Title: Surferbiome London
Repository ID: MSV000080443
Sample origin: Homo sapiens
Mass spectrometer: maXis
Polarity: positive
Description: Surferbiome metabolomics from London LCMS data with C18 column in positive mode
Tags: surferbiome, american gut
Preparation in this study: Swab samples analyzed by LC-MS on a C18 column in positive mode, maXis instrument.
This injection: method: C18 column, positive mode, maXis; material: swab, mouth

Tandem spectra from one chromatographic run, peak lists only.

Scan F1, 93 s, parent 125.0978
79.056 (352), 81.036 (266), 81.070 (189), 84.965 (558), 97.075 (232), 107.085 (266), 107.105 (253), 108.068 (253), 108.088 (274), 114.965 (146), 125.096 (999)

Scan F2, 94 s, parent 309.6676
75.107 (304), 114.095 (309), 116.071 (309), 126.056 (426), 127.090 (309), 145.026 (333), 165.098 (358), 173.096 (999), 175.096 (309), 195.121 (323), 224.146 (367), 257.193 (343), 262.054 (348), 271.200 (392)

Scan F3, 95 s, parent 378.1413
136.075 (380), 140.046 (311), 141.093 (287), 155.072 (218), 162.181 (192), 180.093 (273), 183.101 (261), 199.062 (999), 213.126 (389), 223.097 (304), 233.128 (199), 261.124 (240), 262.129 (209), 376.186 (693)

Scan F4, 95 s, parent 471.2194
123.050 (321), 127.089 (479), 133.014 (335), 133.062 (999), 209.056 (316), 246.148 (316), 294.141 (488), 301.066 (335), 311.172 (768), 339.166 (353), 350.191 (339), 373.712 (805), 409.176 (375), 471.223 (832)

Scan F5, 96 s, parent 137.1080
92.067 (71), 95.051 (57), 95.086 (48), 109.071 (59), 119.050 (50), 128.032 (6), 137.108 (999)

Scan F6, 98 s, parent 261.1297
101.064 (162), 128.965 (138), 138.097 (156), 139.090 (143), 160.061 (244), 162.097 (141), 176.028 (141), 178.925 (145), 182.128 (141), 183.108 (201), 207.141 (197), 227.168 (227), 233.069 (145), 261.132 (999)

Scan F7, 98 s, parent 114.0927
85.875 (30), 86.096 (25), 96.081 (28), 97.065 (59), 114.093 (999)

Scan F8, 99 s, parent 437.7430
105.068 (417), 129.104 (417), 155.082 (373), 181.064 (657), 188.104 (497), 216.099 (999), 225.110 (653), 233.083 (422), 239.075 (386), 245.117 (431), 283.186 (422), 292.100 (355), 371.830 (355), 437.739 (581)

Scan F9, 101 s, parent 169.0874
79.889 (496), 86.022 (488), 95.049 (725), 111.045 (843), 111.083 (570), 113.061 (481), 124.111 (540), 126.034 (496), 141.056 (955), 141.100 (488), 144.101 (451), 151.019 (547), 151.077 (999), 169.085 (696)

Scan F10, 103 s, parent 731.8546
129.071 (204), 181.051 (201), 213.119 (181), 223.134 (195), 226.119 (271), 229.159 (293), 283.111 (195), 291.150 (206), 407.196 (220), 460.850 (195), 486.660 (201), 579.296 (206), 646.324 (388), 731.865 (999)

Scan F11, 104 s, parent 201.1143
83.979 (482), 95.051 (460), 116.067 (454), 127.074 (879), 139.061 (482), 140.059 (482), 144.065 (460), 155.106 (496), 167.109 (787), 181.065 (588), 183.105 (942), 184.107 (999), 185.126 (588), 201.117 (517)

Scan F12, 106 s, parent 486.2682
127.089 (765), 129.100 (260), 147.075 (215), 155.083 (613), 167.107 (243), 195.111 (459), 229.155 (632), 252.136 (344), 286.176 (442), 380.229 (234), 409.228 (395), 409.733 (279), 410.239 (267), 486.270 (999)

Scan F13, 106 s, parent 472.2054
86.098 (655), 127.083 (389), 133.064 (999), 181.058 (338), 195.120 (451), 229.118 (324), 270.140 (300), 283.178 (303), 294.139 (417), 312.156 (551), 337.103 (382), 340.144 (879), 455.184 (296), 472.203 (441)

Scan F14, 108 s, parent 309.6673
126.057 (219), 127.087 (779), 155.083 (704), 161.102 (252), 167.119 (234), 173.093 (999), 174.097 (223), 175.099 (192), 195.115 (435), 196.113 (122), 210.136 (100), 252.135 (539), 253.140 (189), 270.147 (391)

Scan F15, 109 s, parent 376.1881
127.087 (502), 149.062 (288), 155.079 (481), 173.095 (310), 174.152 (164), 183.105 (313), 199.062 (713), 199.098 (280), 213.123 (999), 252.138 (195), 259.136 (189), 261.125 (329), 359.167 (240), 376.187 (983)

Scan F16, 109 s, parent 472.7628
109.103 (392), 127.088 (430), 155.083 (476), 181.055 (490), 183.102 (574), 225.126 (560), 233.084 (420), 244.126 (411), 283.176 (705), 312.161 (630), 340.147 (649), 376.185 (430), 408.883 (560), 472.762 (999)

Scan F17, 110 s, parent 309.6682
126.057 (198), 127.088 (535), 155.083 (636), 156.088 (145), 161.103 (230), 167.118 (250), 173.094 (999), 174.094 (116), 195.112 (237), 224.145 (118), 252.136 (432), 270.147 (205), 271.148 (105), 309.668 (103)

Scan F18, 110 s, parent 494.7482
127.088 (653), 148.082 (245), 155.083 (661), 156.090 (355), 165.054 (338), 227.106 (326), 244.132 (999), 252.138 (690), 292.092 (534), 337.110 (315), 380.156 (338), 380.184 (375), 395.733 (396), 494.742 (401)

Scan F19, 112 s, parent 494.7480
127.088 (420), 147.076 (262), 155.083 (830), 195.115 (259), 212.105 (269), 227.106 (274), 244.131 (999), 252.135 (463), 283.154 (445), 337.105 (511), 349.186 (335), 397.230 (247), 486.235 (342), 494.742 (304)

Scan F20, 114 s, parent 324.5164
127.088 (523), 129.104 (386), 130.053 (180), 147.081 (167), 155.083 (380), 161.102 (324), 167.120 (239), 186.125 (330), 195.114 (307), 210.129 (151), 244.130 (999), 252.136 (553), 283.176 (202), 312.173 (226)

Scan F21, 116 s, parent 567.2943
127.086 (430), 199.106 (585), 205.096 (532), 245.116 (463), 253.119 (561), 281.113 (446), 337.108 (672), 365.134 (888), 366.140 (999), 422.241 (446), 486.269 (577), 540.277 (745), 550.801 (471), 558.293 (717)

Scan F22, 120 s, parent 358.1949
105.035 (260), 127.088 (578), 155.084 (550), 163.078 (522), 167.118 (160), 173.094 (999), 174.098 (266), 181.051 (593), 195.114 (540), 224.139 (222), 252.137 (379), 270.148 (435), 272.148 (190), 349.189 (471)

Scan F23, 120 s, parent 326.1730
181.051 (59), 196.069 (38), 229.153 (56), 236.170 (38), 252.147 (44), 262.153 (73), 263.138 (57), 280.168 (523), 281.169 (100), 282.183 (38), 306.231 (39), 309.149 (44), 324.146 (38), 326.174 (999)

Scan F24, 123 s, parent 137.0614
74.959 (45), 95.049 (61), 95.084 (72), 122.039 (141), 137.061 (999)

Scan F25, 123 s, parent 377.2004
127.090 (431), 129.065 (271), 147.079 (999), 155.081 (735), 181.050 (267), 215.132 (341), 233.076 (271), 241.083 (250), 242.096 (261), 243.136 (254), 252.134 (381), 258.103 (598), 315.134 (287), 372.151 (374)

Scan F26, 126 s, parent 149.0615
81.093 (75), 105.035 (145), 106.042 (62), 118.054 (92), 121.062 (94), 123.083 (95), 133.088 (106), 136.039 (46), 136.118 (86), 138.043 (77), 144.983 (62), 149.062 (999)

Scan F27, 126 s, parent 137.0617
77.931 (85), 94.042 (114), 95.065 (119), 104.892 (10), 110.029 (65), 111.080 (111), 122.037 (68), 123.028 (78), 137.062 (999)

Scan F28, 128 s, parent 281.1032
127.040 (633), 154.046 (478), 156.122 (490), 165.090 (478), 167.075 (509), 184.075 (639), 185.079 (999), 195.068 (490), 204.080 (490), 211.053 (856), 247.136 (931), 259.085 (558), 263.091 (763), 268.069 (943)

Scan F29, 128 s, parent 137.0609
94.044 (168), 95.049 (61), 114.967 (135), 116.001 (99), 119.052 (111), 137.060 (999)

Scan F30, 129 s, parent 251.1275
113.025 (48), 142.160 (54), 151.058 (57), 175.079 (54), 179.072 (60), 192.076 (52), 204.085 (65), 205.089 (61), 215.133 (96), 220.079 (53), 223.106 (58), 235.113 (82), 241.091 (57), 251.127 (999)

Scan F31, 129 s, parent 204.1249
87.047 (67), 95.087 (128), 101.063 (81), 123.081 (594), 132.042 (66), 141.091 (224), 149.046 (73), 151.078 (548), 157.090 (71), 169.088 (625), 174.076 (72), 187.098 (999), 187.136 (70), 188.102 (187)

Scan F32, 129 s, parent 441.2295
115.051 (221), 130.052 (437), 147.078 (999), 148.081 (284), 185.082 (276), 186.087 (278), 195.115 (269), 255.124 (352), 266.115 (466), 275.137 (226), 283.139 (376), 332.160 (278), 389.177 (513), 423.216 (239)

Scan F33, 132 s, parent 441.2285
137.064 (515), 147.078 (999), 185.084 (546), 252.136 (788), 256.128 (568), 266.112 (612), 267.116 (493), 281.078 (396), 299.141 (400), 372.149 (480), 389.173 (396), 401.047 (392), 422.244 (409), 441.227 (594)

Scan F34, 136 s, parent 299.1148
95.049 (999), 137.069 (422), 149.059 (710), 193.083 (488), 203.069 (455), 209.086 (455), 215.130 (672), 239.062 (627), 242.107 (577), 259.063 (633), 280.188 (511), 282.177 (738), 291.044 (566), 297.174 (427)

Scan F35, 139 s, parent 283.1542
95.049 (245), 114.069 (204), 121.067 (273), 177.095 (166), 219.140 (237), 231.136 (229), 247.131 (230), 249.109 (160), 249.148 (230), 265.143 (449), 266.145 (172), 267.124 (172), 269.141 (156), 283.153 (999)

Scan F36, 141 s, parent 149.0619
93.071 (51), 101.020 (43), 105.034 (157), 106.035 (10), 131.084 (44), 132.007 (29), 147.039 (12), 149.061 (999)

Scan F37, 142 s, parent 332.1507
105.035 (108), 109.105 (44), 116.108 (49), 149.061 (999), 150.063 (197), 167.078 (46), 175.113 (43), 195.115 (73), 225.114 (43), 225.144 (44), 240.080 (46), 265.090 (50), 279.194 (44), 316.180 (46)

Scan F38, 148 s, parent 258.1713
88.077 (464), 111.046 (232), 111.080 (228), 137.060 (375), 139.076 (298), 153.096 (333), 165.088 (449), 205.121 (408), 223.133 (403), 239.166 (298), 240.161 (289), 241.112 (272), 241.146 (397), 258.174 (999)

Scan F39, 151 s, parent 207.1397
85.068 (362), 107.047 (336), 109.106 (398), 111.081 (331), 115.116 (372), 119.086 (500), 127.071 (530), 131.091 (377), 133.103 (352), 149.061 (586), 149.096 (882), 171.108 (357), 189.114 (387), 207.141 (999)

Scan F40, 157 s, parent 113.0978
93.075 (100), 95.087 (876), 96.088 (136), 96.104 (140), 98.124 (150), 113.098 (999)

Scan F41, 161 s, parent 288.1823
101.061 (260), 128.073 (999), 135.080 (252), 156.069 (275), 174.079 (785), 195.102 (226), 213.113 (205), 217.122 (226), 235.134 (275), 253.141 (210), 254.144 (222), 270.175 (245), 271.118 (199), 288.182 (842)

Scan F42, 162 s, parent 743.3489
187.077 (49), 205.087 (72), 233.115 (44), 235.097 (48), 249.114 (999), 250.116 (164), 251.128 (88), 265.109 (64), 267.125 (609), 268.127 (114), 401.162 (47)

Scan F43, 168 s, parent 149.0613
74.978 (36), 105.036 (260), 106.038 (42), 107.051 (176), 121.104 (33), 127.033 (57), 132.088 (58), 135.104 (34), 142.936 (58), 149.061 (999)

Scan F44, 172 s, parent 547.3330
89.063 (185), 133.088 (324), 177.110 (232), 179.050 (165), 221.140 (217), 227.168 (295), 267.158 (396), 283.151 (182), 285.137 (182), 306.157 (190), 337.104 (235), 442.269 (172), 503.312 (170), 547.329 (999)

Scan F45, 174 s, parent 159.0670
95.084 (62), 96.089 (76), 99.054 (72), 99.087 (77), 100.081 (69), 113.101 (71), 117.061 (67), 118.059 (75), 123.080 (120), 137.120 (63), 141.092 (165), 143.070 (77), 156.038 (77), 159.067 (999)

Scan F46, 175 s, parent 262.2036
109.102 (133), 123.083 (72), 127.114 (249), 149.100 (80), 151.114 (134), 169.123 (87), 191.144 (84), 197.121 (115), 209.157 (299), 210.161 (68), 227.130 (111), 227.167 (999), 228.171 (168), 229.173 (75)

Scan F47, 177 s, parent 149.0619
77.021 (23), 91.055 (84), 105.036 (308), 105.954 (15), 106.034 (62), 106.881 (81), 107.051 (69), 107.088 (44), 109.064 (44), 129.046 (58), 149.062 (999)

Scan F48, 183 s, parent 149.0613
83.089 (77), 93.071 (71), 94.088 (53), 104.964 (85), 105.035 (406), 106.038 (75), 108.090 (54), 121.067 (47), 121.105 (61), 131.082 (70), 149.062 (999)

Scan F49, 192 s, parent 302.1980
111.046 (259), 114.059 (264), 123.082 (321), 164.118 (259), 181.124 (600), 191.107 (310), 209.121 (312), 227.128 (343), 249.149 (359), 267.161 (999), 268.164 (288), 269.169 (343), 284.159 (252), 302.199 (886)

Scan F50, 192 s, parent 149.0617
105.037 (257), 109.062 (22), 121.074 (63), 121.102 (54), 132.006 (29), 137.059 (57), 149.062 (999)

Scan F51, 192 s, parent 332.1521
105.035 (161), 121.065 (64), 135.080 (60), 137.062 (96), 149.062 (999), 150.066 (186), 151.079 (83), 179.113 (68), 187.103 (65), 237.117 (84), 277.185 (96), 287.130 (61), 295.191 (179), 296.195 (93)

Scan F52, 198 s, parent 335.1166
105.035 (792), 149.062 (258), 150.066 (129), 160.994 (270), 176.073 (539), 222.076 (275), 230.071 (999), 231.072 (200), 267.062 (169), 281.140 (127), 285.068 (170), 290.175 (190), 299.152 (170), 299.181 (172)

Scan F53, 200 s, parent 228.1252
105.035 (182), 111.045 (73), 135.117 (44), 149.061 (999), 150.064 (88), 153.128 (53), 163.113 (48), 181.124 (90), 210.151 (66), 211.098 (481), 212.101 (55)

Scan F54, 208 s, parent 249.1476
96.091 (53), 99.084 (54), 105.068 (102), 138.062 (57), 143.074 (57), 157.070 (53), 189.125 (96), 191.151 (57), 200.086 (57), 205.092 (53), 230.114 (61), 231.123 (95), 233.118 (96), 249.148 (999)

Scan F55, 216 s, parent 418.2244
181.051 (138), 204.105 (244), 211.098 (141), 217.146 (280), 227.130 (184), 233.080 (209), 287.153 (136), 367.240 (136), 383.208 (216), 385.220 (143), 399.201 (148), 401.232 (245), 416.352 (999), 418.225 (266)

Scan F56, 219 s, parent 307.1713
107.052 (999), 123.081 (368), 131.050 (649), 188.114 (368), 193.121 (540), 205.094 (372), 209.149 (477), 213.134 (549), 227.145 (536), 253.146 (386), 255.141 (608), 291.164 (427), 291.201 (599), 307.173 (822)

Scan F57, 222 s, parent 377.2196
85.066 (271), 111.081 (241), 125.059 (218), 125.100 (236), 129.092 (232), 153.095 (218), 189.115 (214), 203.129 (273), 217.111 (646), 217.145 (340), 245.139 (511), 341.196 (395), 359.210 (999), 360.209 (322)

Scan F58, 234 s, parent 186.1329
95.086 (218), 107.064 (190), 116.063 (148), 125.098 (146), 127.097 (338), 140.118 (146), 143.101 (146), 145.108 (428), 149.112 (148), 163.117 (999), 167.109 (334), 176.082 (192), 181.125 (240), 186.133 (866)

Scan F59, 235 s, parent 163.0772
105.035 (678), 106.038 (43), 163.077 (999)

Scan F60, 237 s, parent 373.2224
111.085 (320), 113.063 (598), 129.092 (558), 153.091 (707), 175.116 (298), 177.099 (424), 212.143 (386), 213.113 (392), 259.140 (300), 281.194 (335), 339.222 (598), 355.214 (455), 371.161 (349), 373.228 (999)

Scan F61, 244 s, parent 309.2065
81.072 (557), 99.046 (961), 125.097 (730), 127.114 (816), 141.098 (533), 153.092 (831), 155.109 (725), 163.113 (533), 171.113 (648), 209.155 (999), 291.195 (802), 293.212 (615), 307.189 (528), 309.210 (956)

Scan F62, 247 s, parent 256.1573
105.036 (270), 117.093 (223), 163.078 (999), 164.080 (113), 239.131 (486), 240.133 (66)

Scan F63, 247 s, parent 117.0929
75.026 (537), 99.014 (512), 117.093 (999)

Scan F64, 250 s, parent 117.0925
97.056 (999), 100.077 (999)

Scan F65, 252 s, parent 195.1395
81.069 (350), 84.083 (203), 93.094 (198), 107.092 (281), 109.064 (177), 113.023 (191), 121.106 (175), 146.112 (177), 149.133 (220), 158.091 (205), 164.078 (172), 179.141 (168), 185.102 (182), 195.139 (999)

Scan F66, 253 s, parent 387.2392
97.102 (202), 107.088 (148), 125.099 (317), 135.116 (131), 143.109 (202), 171.105 (223), 189.112 (172), 227.128 (131), 333.222 (141), 351.216 (201), 352.221 (195), 353.228 (130), 369.225 (267), 387.241 (999)

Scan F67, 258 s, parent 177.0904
91.056 (478), 119.091 (433), 121.065 (272), 127.051 (507), 127.080 (389), 133.108 (463), 141.090 (404), 144.153 (353), 146.033 (419), 149.066 (287), 156.070 (521), 158.101 (566), 159.102 (330), 177.090 (999)

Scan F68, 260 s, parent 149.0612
91.053 (38), 95.053 (40), 105.037 (143), 106.040 (76), 108.086 (19), 123.951 (49), 149.061 (999)

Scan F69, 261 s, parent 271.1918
91.055 (783), 93.071 (731), 110.102 (537), 111.080 (999), 136.125 (515), 137.140 (485), 149.100 (515), 158.166 (507), 173.125 (537), 186.085 (552), 196.114 (522), 212.117 (552), 253.186 (895), 262.186 (500)

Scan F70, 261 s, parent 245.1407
113.061 (180), 114.088 (221), 125.099 (346), 127.103 (185), 167.147 (194), 182.136 (188), 210.159 (269), 215.095 (180), 215.121 (188), 227.127 (232), 227.160 (180), 229.149 (180), 236.099 (196), 245.141 (999)

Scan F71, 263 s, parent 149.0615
99.040 (49), 105.034 (179), 105.068 (37), 105.133 (21), 106.036 (46), 107.993 (49), 110.923 (42), 149.060 (999)

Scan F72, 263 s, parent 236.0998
97.105 (263), 98.094 (292), 99.079 (233), 105.035 (229), 133.017 (259), 133.125 (348), 134.099 (274), 149.105 (259), 195.032 (289), 197.117 (252), 200.148 (233), 200.190 (233), 209.056 (240), 236.101 (999)

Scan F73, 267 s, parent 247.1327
87.104 (230), 95.053 (282), 121.068 (388), 123.090 (245), 124.091 (267), 125.060 (256), 151.136 (344), 179.077 (476), 185.042 (241), 189.159 (274), 211.167 (333), 213.157 (241), 228.129 (351), 247.132 (999)

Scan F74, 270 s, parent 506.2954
153.095 (460), 163.113 (518), 165.093 (416), 171.104 (413), 191.112 (477), 217.158 (470), 227.127 (999), 239.125 (385), 245.141 (379), 261.114 (477), 471.261 (600), 473.348 (392), 486.296 (443), 491.303 (375)

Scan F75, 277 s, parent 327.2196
99.046 (856), 107.087 (648), 109.104 (594), 111.047 (628), 167.106 (559), 193.123 (495), 209.120 (485), 289.190 (554), 293.176 (539), 293.212 (999), 307.193 (564), 309.204 (613), 311.191 (554), 311.222 (737)

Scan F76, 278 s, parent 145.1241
75.044 (140), 81.899 (196), 93.992 (127), 97.064 (134), 100.117 (147), 101.064 (177), 103.077 (228), 108.018 (106), 109.099 (131), 122.025 (134), 126.099 (145), 127.040 (120), 127.076 (127), 145.125 (999)

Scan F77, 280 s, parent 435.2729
125.097 (68), 155.105 (72), 171.099 (77), 227.129 (181), 245.143 (67), 248.202 (228), 252.154 (67), 397.232 (99), 399.239 (118), 400.245 (74), 415.237 (87), 417.262 (127), 433.257 (199), 435.273 (999)

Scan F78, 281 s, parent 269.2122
93.073 (528), 109.102 (575), 110.105 (539), 137.133 (701), 149.075 (398), 149.151 (555), 164.972 (392), 202.775 (382), 218.160 (398), 233.196 (492), 251.166 (382), 251.203 (999), 252.172 (445), 269.212 (738)

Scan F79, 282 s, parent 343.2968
105.034 (57), 163.077 (120), 240.233 (999), 241.236 (222), 309.209 (45), 343.298 (122)

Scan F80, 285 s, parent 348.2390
93.087 (284), 97.104 (341), 109.104 (265), 125.099 (731), 126.099 (299), 171.104 (801), 189.115 (505), 218.082 (211), 269.142 (245), 303.224 (211), 311.220 (216), 313.202 (999), 314.200 (273), 330.204 (268)

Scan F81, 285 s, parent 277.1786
105.069 (276), 147.119 (407), 173.132 (251), 202.077 (261), 203.092 (469), 204.094 (261), 205.106 (363), 211.105 (269), 233.131 (392), 234.135 (247), 257.147 (247), 259.179 (592), 267.127 (280), 277.179 (999)

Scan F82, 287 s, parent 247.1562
89.024 (807), 107.036 (49), 117.019 (159), 135.030 (110), 145.088 (999), 146.092 (119), 170.988 (47), 173.083 (117), 191.091 (86), 201.148 (105), 211.145 (51), 219.156 (50), 231.104 (46), 247.158 (142)

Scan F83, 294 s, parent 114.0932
88.921 (85), 96.007 (76), 96.081 (68), 114.093 (999)

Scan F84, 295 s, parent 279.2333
91.055 (263), 95.086 (328), 109.104 (373), 113.099 (293), 125.098 (395), 133.104 (303), 153.092 (255), 153.110 (258), 206.115 (269), 218.117 (247), 225.091 (314), 234.136 (239), 261.219 (293), 279.233 (999)

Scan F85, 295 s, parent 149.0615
105.036 (303), 106.040 (59), 107.057 (18), 107.088 (31), 121.105 (43), 124.095 (47), 130.044 (29), 131.090 (39), 149.061 (999)

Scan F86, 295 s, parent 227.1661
93.071 (251), 99.046 (249), 105.035 (259), 109.100 (355), 127.113 (205), 149.061 (999), 149.132 (233), 150.063 (180), 153.085 (257), 186.110 (308), 204.126 (225), 209.156 (462), 211.098 (334), 227.163 (314)

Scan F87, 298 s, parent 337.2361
97.066 (356), 107.088 (208), 137.094 (164), 141.093 (173), 157.085 (312), 163.075 (187), 215.176 (171), 239.130 (236), 251.193 (164), 257.150 (173), 320.194 (206), 321.172 (197), 335.217 (275), 337.236 (999)

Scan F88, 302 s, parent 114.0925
86.066 (66), 104.114 (69), 108.862 (68), 114.093 (999)

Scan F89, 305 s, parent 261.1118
75.000 (43), 99.089 (44), 109.101 (71), 123.083 (41), 127.080 (42), 135.118 (39), 143.120 (42), 175.141 (47), 177.162 (38), 204.136 (44), 207.139 (114), 220.061 (40), 245.178 (47), 261.112 (999)

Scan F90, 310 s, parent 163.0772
83.092 (120), 105.035 (877), 105.055 (130), 106.039 (132), 111.104 (78), 113.910 (74), 123.083 (68), 134.007 (94), 146.127 (92), 154.026 (60), 163.078 (999)

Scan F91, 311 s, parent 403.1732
97.104 (177), 145.064 (161), 177.129 (225), 227.127 (236), 227.163 (150), 233.079 (248), 275.215 (153), 295.238 (190), 318.204 (168), 365.324 (168), 389.194 (164), 401.211 (190), 401.295 (217), 403.175 (999)
